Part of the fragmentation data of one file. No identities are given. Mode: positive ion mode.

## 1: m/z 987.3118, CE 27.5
69.034(2)
85.029(6)
97.029(2)
137.023(3)
153.018(4)
165.018(2)
201.054(2)
229.049(5)
257.044(3)
303.049(100)
304.053(2)

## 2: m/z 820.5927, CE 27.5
69.034(82)
71.417(86)
86.465(96)
106.038(100)
111.638(97)
132.808(89)
136.339(97)
336.450(98)
372.644(99)
541.324(94)

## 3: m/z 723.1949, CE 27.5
381.078(100)

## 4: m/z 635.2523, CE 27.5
329.120(100)

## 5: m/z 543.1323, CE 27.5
369.360(1)
381.078(10)
543.131(100)

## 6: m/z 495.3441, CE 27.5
259.166(100)
277.177(2)

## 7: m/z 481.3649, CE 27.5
93.070(1)
119.086(1)
261.182(4)
463.358(1)
481.364(100)

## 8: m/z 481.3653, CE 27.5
86.004(2)
261.182(14)
342.782(2)
372.189(2)
481.365(100)

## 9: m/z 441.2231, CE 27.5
132.081(4)
160.076(100)
177.102(9)

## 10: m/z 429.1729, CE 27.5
267.120(100)
429.172(66)

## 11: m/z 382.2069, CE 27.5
86.097(100)
132.102(39)

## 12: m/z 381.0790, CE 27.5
63.969(5)
87.033(4)
92.091(5)
283.136(5)
381.079(100)

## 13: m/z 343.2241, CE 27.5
92.094(1)
313.975(1)
325.214(2)
343.224(100)

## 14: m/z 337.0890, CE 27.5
52.352(1)
92.093(2)
94.598(1)
98.019(1)
337.088(100)

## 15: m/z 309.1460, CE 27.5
81.071(38)
89.904(23)
91.054(22)
95.086(24)
103.895(28)
105.070(39)
107.995(22)
119.085(25)
221.760(24)
309.144(100)

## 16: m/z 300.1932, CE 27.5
259.166(100)

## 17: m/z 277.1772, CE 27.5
54.818(1)
56.992(1)
177.088(1)
277.177(100)

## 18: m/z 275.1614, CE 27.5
93.866(1)
100.982(1)
116.943(1)
275.161(100)

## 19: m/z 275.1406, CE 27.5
81.070(5)
105.070(5)
107.086(5)
121.102(5)
133.101(6)
275.140(100)

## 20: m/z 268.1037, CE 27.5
136.062(100)
268.103(5)

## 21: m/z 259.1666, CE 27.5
56.966(1)
119.086(1)
190.837(1)
259.166(100)

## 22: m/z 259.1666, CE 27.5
64.191(1)
65.444(1)
68.313(1)
74.980(1)
98.039(1)
259.166(100)

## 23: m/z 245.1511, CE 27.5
56.966(2)
57.071(2)
62.061(2)
80.092(2)
95.086(2)
105.070(3)
107.086(3)
145.101(2)
157.102(2)
175.791(2)
188.036(2)
245.151(100)

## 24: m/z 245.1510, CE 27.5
55.055(3)
57.071(4)
62.061(4)
67.055(5)
69.071(5)
75.927(3)
79.055(5)
81.070(5)
87.996(3)
91.055(4)
95.050(4)
105.070(6)
142.078(3)
143.085(4)
172.919(4)
207.209(3)
245.151(100)

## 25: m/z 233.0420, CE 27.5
57.074(33)
72.081(100)
93.992(43)
233.043(49)

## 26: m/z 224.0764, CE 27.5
75.101(100)
85.029(72)
86.955(75)
113.952(91)
157.013(79)

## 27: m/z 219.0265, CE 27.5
50.525(47)
60.012(50)
74.273(52)
76.146(54)
86.809(50)
217.373(54)
219.027(100)

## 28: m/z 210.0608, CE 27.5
51.776(73)
57.340(79)
57.454(76)
191.145(100)

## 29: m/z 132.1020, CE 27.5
86.097(100)
132.102(3)

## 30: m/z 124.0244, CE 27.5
101.009(21)
101.025(4)
119.019(100)

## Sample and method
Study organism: Illicium henryi
Instrument: Q Exactive
Project: Reference metabolome of Illicium henryi, several tissues, redundant spectra removed
